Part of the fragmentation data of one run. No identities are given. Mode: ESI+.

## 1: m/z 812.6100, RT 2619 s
184.031/100
185.031/16
186.016/4
627.604/36
752.564/5
753.616/3

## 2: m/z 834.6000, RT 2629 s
184.022/100
184.795/4
649.602/4
650.578/3
774.611/18
775.595/14

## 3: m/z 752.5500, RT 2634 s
364.285/12
365.281/15
366.267/7
387.318/4
388.322/8
389.324/6
390.305/7
391.298/10
392.300/6
611.588/100
612.290/4
734.628/8

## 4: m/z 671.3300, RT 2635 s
277.327/5
295.272/40
296.289/22
339.992/10
341.101/4
341.997/15
654.286/100

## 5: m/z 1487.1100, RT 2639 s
476.395/9
692.642/19
706.662/19
718.768/24
719.709/22
742.654/23
743.749/13
744.783/20
768.716/47
769.626/17
780.629/23
782.551/22
783.697/19
786.793/14
808.645/10
884.697/49
910.779/100
1428.310/15

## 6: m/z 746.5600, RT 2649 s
184.049/100
185.010/8
577.584/9
605.598/20
703.532/30

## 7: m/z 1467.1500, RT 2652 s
706.013/8
706.645/100
707.595/92
720.667/13
721.625/9
732.710/19
733.631/12
734.633/17
735.689/13
760.655/71
761.647/79
762.626/5
774.687/13
775.689/11
943.794/7
944.778/14
945.801/6
1408.271/13

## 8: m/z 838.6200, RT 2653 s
184.037/100
185.020/19
186.044/3
653.620/11

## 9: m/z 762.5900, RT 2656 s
184.048/100
185.016/27
186.030/10
378.305/8
385.360/3

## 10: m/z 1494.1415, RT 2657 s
732.620/4
733.615/10
734.623/81
748.717/9
760.647/100
761.665/9
762.670/7
774.719/11
917.802/4
943.688/4
1435.235/6

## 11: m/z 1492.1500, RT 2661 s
706.614/13
731.664/3
732.629/100
734.587/5
746.715/13
758.611/6
760.623/75
761.719/4
774.632/9
786.650/13
915.729/5
943.760/9
1433.152/6

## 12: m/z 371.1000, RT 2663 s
91.057/20
149.044/3
266.999/5
268.978/7
281.051/4
285.009/100
299.061/8
355.069/10

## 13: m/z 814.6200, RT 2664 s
184.025/100
185.015/24
185.994/8
629.601/12
673.588/45
691.620/4
755.637/6
771.574/56

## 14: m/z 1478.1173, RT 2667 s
692.552/8
717.677/6
718.609/100
732.622/14
734.591/6
744.767/11
760.616/86
761.722/8
774.639/15
775.700/3
786.667/7
943.786/8
1419.200/6

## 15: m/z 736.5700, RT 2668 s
125.000/4
184.073/100
185.077/26
186.078/12

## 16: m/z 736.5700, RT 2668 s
184.027/100
185.008/29
186.016/11

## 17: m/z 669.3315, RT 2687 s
295.281/99
340.007/33
652.284/100

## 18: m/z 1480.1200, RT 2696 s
706.583/14
718.599/51
719.610/86
720.689/100
732.755/52
734.804/16
746.781/18
748.753/51
760.730/62
761.702/51
762.663/45
774.773/25
775.824/16
787.702/12
788.739/21
931.885/14
945.831/10
1421.228/27

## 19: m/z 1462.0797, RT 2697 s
577.579/47
603.705/14
702.759/26
704.812/37
714.590/10
718.685/92
730.753/33
732.554/46
742.601/21
743.820/26
744.672/100
746.624/15
756.830/57
758.696/30
770.644/20
884.676/26
885.736/29
913.711/13

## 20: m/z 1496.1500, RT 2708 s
733.518/5
734.674/56
735.657/90
736.683/51
748.634/15
749.728/10
760.669/57
761.652/100
762.643/66
763.556/5
774.667/6
775.720/18
776.745/12
918.653/8
919.922/4
944.861/11
945.756/7
1437.217/14

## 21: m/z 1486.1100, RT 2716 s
627.689/12
691.735/12
692.660/34
704.470/23
706.725/29
718.674/100
727.028/16
730.857/13
732.778/17
744.831/21
750.630/26
768.674/45
770.607/62
780.785/16
783.843/17
795.689/16
808.938/13
1468.172/11

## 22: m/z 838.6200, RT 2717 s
184.046/100
185.018/21
186.024/4
653.613/28

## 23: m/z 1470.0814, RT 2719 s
702.677/12
708.237/14
708.895/12
721.735/30
734.710/8
735.559/100
736.724/51
744.681/9
749.787/15
750.859/14
763.703/9
766.699/15
777.912/11
910.734/14
919.118/10
919.816/18
945.728/16
959.045/12

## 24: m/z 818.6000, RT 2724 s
184.054/100
184.803/3
550.386/13
633.633/17
677.642/31
758.608/9
759.619/13

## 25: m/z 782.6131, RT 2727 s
184.032/100
599.554/18
627.583/4
641.604/8
723.502/97
724.219/4

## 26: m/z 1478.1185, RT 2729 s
692.681/9
716.710/4
718.653/100
732.707/13
734.720/8
744.629/21
745.645/3
760.687/90
761.694/6
762.591/3
774.661/12
786.770/13
787.686/3
800.733/3
901.740/4
943.810/8
1419.201/7

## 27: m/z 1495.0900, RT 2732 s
732.788/6
733.731/9
734.637/84
735.624/80
748.661/9
749.653/8
760.010/3
760.663/67
761.688/100
762.657/10
774.686/8
775.644/16
918.042/4
918.787/6
943.687/10
944.796/12
945.819/5
1436.143/9

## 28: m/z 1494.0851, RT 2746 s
732.615/7
733.689/23
734.659/85
748.706/12
760.667/100
761.683/27
762.607/7
774.735/17
775.643/3
917.825/4
943.859/14
944.765/11
1435.205/8

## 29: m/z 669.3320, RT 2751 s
277.310/13
283.284/4
295.275/100
311.324/3
340.012/31
545.595/6
557.461/7
612.876/3
613.522/77
650.667/4
651.758/22
652.380/95

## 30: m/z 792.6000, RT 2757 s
184.003/28
607.603/5
650.608/17
651.571/100
652.249/3
733.562/3
748.563/14
749.544/7

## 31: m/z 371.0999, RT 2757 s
91.057/16
111.044/3
149.045/3
266.999/4
268.978/9
281.050/5
285.009/100
299.061/6
355.069/23

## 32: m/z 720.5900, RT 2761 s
184.028/100
185.013/14
186.006/4
280.261/5
577.570/5
578.593/7
579.591/50

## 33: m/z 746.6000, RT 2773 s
184.052/100
185.029/17
186.055/5
505.403/4
605.611/21

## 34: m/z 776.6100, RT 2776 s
184.052/100
185.027/23
186.014/8
387.315/5
390.309/13
392.317/4

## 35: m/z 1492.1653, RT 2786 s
718.659/84
732.715/23
744.681/34
745.701/11
746.686/17
747.676/16
748.656/33
758.654/6
760.741/13
762.711/4
774.641/100
788.719/15
901.670/5
957.762/8
1433.185/10

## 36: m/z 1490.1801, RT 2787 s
718.731/6
719.642/7
720.649/6
744.661/86
745.655/100
746.677/98
758.740/13
759.653/13
760.685/14
770.790/7
771.717/7
772.800/6
927.824/6
928.811/7
929.722/9
1431.221/7

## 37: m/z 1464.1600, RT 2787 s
718.639/79
719.646/79
720.641/60
732.737/13
733.702/10
734.711/8
744.654/59
745.682/92
746.673/100
758.745/7
759.690/12
760.685/15
901.764/5
902.677/6
903.769/5
928.833/7
929.837/8
1405.194/16

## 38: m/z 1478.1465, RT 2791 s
718.644/93
732.623/14
733.757/3
734.713/19
744.675/18
745.666/3
746.782/4
758.755/4
760.663/100
761.266/4
774.703/14
901.775/5
943.751/10
1419.306/7

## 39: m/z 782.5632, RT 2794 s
184.026/29
599.579/8
627.604/100
628.291/4
641.614/6
723.575/44

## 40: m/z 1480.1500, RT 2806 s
718.604/59
719.619/94
720.614/73
732.608/10
733.648/21
734.629/50
735.628/21
736.677/10
745.804/18
746.664/53
747.631/11
748.609/14
760.660/90
761.634/100
762.637/71
774.640/23
775.681/20
1421.180/20

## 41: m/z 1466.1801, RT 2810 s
706.680/7
718.628/51
719.656/57
720.709/67
721.679/17
722.691/7
732.679/7
733.650/11
734.639/12
745.781/11
746.680/84
747.659/100
748.658/79
760.687/17
761.646/13
762.743/11
902.779/7
1407.237/12

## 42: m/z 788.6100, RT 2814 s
184.030/100
185.018/21
186.033/5
603.598/11

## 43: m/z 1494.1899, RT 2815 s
718.630/8
719.628/18
720.672/14
734.722/13
745.688/10
746.705/75
747.689/100
748.678/70
749.673/12
760.735/22
761.748/20
762.766/12
774.683/22
775.682/17
776.675/15
930.790/8
931.781/5
1435.319/14

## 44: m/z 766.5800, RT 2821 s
184.065/24
379.298/3
625.576/72
707.544/100
708.163/5
723.555/9

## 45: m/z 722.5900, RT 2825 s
184.073/100
185.077/25
186.077/14

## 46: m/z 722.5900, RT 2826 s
184.043/100
185.035/33
186.025/13
364.284/6
663.506/26

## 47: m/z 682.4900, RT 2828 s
264.284/91
345.289/10
497.477/7
502.551/100
504.575/25
520.641/46
535.953/14
536.634/55
555.510/13
557.741/10
558.616/33
593.165/12
609.559/6
626.509/33
647.047/9
664.637/20
665.630/78
673.618/20

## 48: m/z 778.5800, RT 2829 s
386.295/4
387.296/4
389.323/39
390.286/100
392.296/8
393.314/10
394.305/5
637.597/8
760.638/16

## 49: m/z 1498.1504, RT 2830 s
718.727/20
722.636/74
732.718/23
744.506/19
746.696/43
747.780/28
748.705/65
749.788/63
750.712/100
751.720/23
752.792/22
762.705/29
776.703/34
777.675/20
794.648/69
884.044/19
904.838/18
1439.096/22

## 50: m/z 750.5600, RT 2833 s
184.047/61
185.048/23
186.033/18
186.946/5
359.249/20
361.262/18
364.275/100
365.251/6
387.296/49
390.274/72
392.327/72
609.569/14
663.553/3
732.608/31

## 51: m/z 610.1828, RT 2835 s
91.057/5
149.045/13
221.084/25
239.095/15
281.051/13
285.009/36
299.061/21
344.976/6
355.069/100
400.984/8
415.036/7
418.995/8
440.207/6
441.209/8
496.269/13
497.271/32
498.274/6
553.335/6

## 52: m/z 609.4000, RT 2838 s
327.061/3
383.134/4
384.143/4
385.146/5
439.202/7
440.206/27
441.209/38
495.270/5
496.269/50
497.271/100
553.333/11

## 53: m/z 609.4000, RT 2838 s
496.326/5
497.323/10
552.434/26
553.381/100
554.017/5

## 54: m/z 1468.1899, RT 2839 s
720.791/53
721.661/81
722.636/54
734.905/11
735.802/18
746.715/59
747.710/100
748.698/63
749.727/8
760.724/7
761.766/15
762.726/16
903.817/5
904.799/10
905.806/9
930.869/7
931.837/8
1409.203/18

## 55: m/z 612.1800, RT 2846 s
91.057/35
149.045/52
167.055/19
221.084/59
223.081/20
239.095/26
281.050/23
285.009/100
286.009/37
287.007/73
299.062/36
300.063/18
301.058/28
355.069/30
356.072/17
357.066/46
402.983/24
420.992/17

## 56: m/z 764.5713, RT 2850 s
184.024/46
185.135/16
186.017/9
359.259/3
361.336/4
373.321/4
378.280/100
387.306/47
388.138/4
392.302/22
404.284/13
406.295/9
579.514/17
623.563/58
663.551/20
721.538/3
746.667/20

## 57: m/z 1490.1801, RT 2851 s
718.741/8
720.746/10
744.669/67
745.996/4
746.676/100
758.661/15
760.695/12
770.716/7
772.729/15
927.682/9
929.871/4
1431.260/7

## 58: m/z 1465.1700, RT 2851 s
718.635/59
719.652/57
720.656/47
721.655/43
732.728/10
733.678/10
734.717/6
735.754/5
744.672/30
745.671/33
746.677/92
747.677/100
759.680/7
760.698/13
761.713/12
902.733/7
930.781/6
1406.319/14

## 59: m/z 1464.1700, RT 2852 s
718.622/66
719.612/4
720.665/54
732.637/10
734.670/9
744.652/44
746.674/100
758.688/8
760.731/12
901.793/7
927.790/5
929.812/4
1405.273/8

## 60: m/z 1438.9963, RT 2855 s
693.701/4
718.698/51
719.670/47
720.628/100
721.672/77
732.703/7
733.735/12
734.697/12
735.688/8
746.736/4
747.827/7
901.816/5
902.800/7
1380.216/8

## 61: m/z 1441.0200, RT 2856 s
720.656/95
721.675/100
722.765/5
734.650/11
735.766/15
845.651/3
903.753/7
904.804/11
1382.191/7

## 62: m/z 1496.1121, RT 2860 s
720.895/15
721.757/19
722.667/16
736.799/11
746.724/26
747.658/85
748.734/100
749.667/82
750.786/17
760.690/11
761.727/12
762.754/8
763.722/11
773.865/9
774.778/16
775.738/22
776.832/11
932.859/7

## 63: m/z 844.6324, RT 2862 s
182.121/100
184.064/4
308.111/3
659.647/43
784.592/22
785.651/25
786.731/3
826.686/6

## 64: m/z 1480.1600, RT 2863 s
719.947/4
720.676/100
721.837/4
733.644/4
734.639/29
746.727/24
747.696/6
748.657/6
760.642/67
761.596/5
762.711/4
774.674/14
903.735/4
917.837/3
943.763/12
1421.280/7

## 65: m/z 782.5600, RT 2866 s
184.033/91
599.544/19
627.601/89
641.613/53
723.551/100
724.480/6

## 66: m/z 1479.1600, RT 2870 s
718.704/52
719.657/50
720.647/24
721.679/36
732.621/52
733.614/61
734.612/13
745.796/10
746.766/72
747.651/100
758.714/19
759.620/21
760.636/66
761.635/52
772.642/8
773.736/12
775.762/9
1420.293/14

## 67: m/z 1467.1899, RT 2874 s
719.815/3
720.637/89
721.645/81
734.640/15
735.719/15
746.660/98
747.658/100
748.719/5
760.717/14
761.672/17
903.613/7
904.689/8
929.690/6
930.779/10
1408.310/12

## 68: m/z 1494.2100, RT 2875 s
720.749/10
721.687/7
722.794/4
734.695/5
746.695/60
747.705/100
748.732/64
760.747/14
761.721/16
762.713/9
772.690/5
773.707/9
774.734/12
930.796/9
931.807/6
1435.295/7

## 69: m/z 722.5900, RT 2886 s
184.073/100
185.077/25
186.078/11

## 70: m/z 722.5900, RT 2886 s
184.014/100
185.013/32
186.016/12
364.266/5
663.480/22

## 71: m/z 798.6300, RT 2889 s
184.041/100
185.007/21
186.042/4
657.612/6
755.585/28

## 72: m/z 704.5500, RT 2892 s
184.027/12
339.279/15
340.284/28
341.279/19
364.288/66
365.258/100
366.254/60
391.264/3
563.568/6
686.598/31

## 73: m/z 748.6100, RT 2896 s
184.021/100
185.009/30
186.010/12
364.251/11
385.292/4

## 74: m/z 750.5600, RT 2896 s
95.085/6
105.069/4
147.891/3
164.008/9
184.073/100
185.077/39
186.077/27
187.081/6
278.781/4
361.273/12
364.262/10
387.289/37
388.480/4
390.285/4
656.185/4

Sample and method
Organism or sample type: Homo sapiens
Mass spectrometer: LTQ Orbitrap Velos
Preparation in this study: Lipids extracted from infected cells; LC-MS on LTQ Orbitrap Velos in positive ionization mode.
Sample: strain: 2B4; dose: MOI 5; time: 36 h post-infection; treatment: icSARS-CoV infection; method: lipidomics, positive ionization, LTQ Orbitrap Velos; material: cells
Title: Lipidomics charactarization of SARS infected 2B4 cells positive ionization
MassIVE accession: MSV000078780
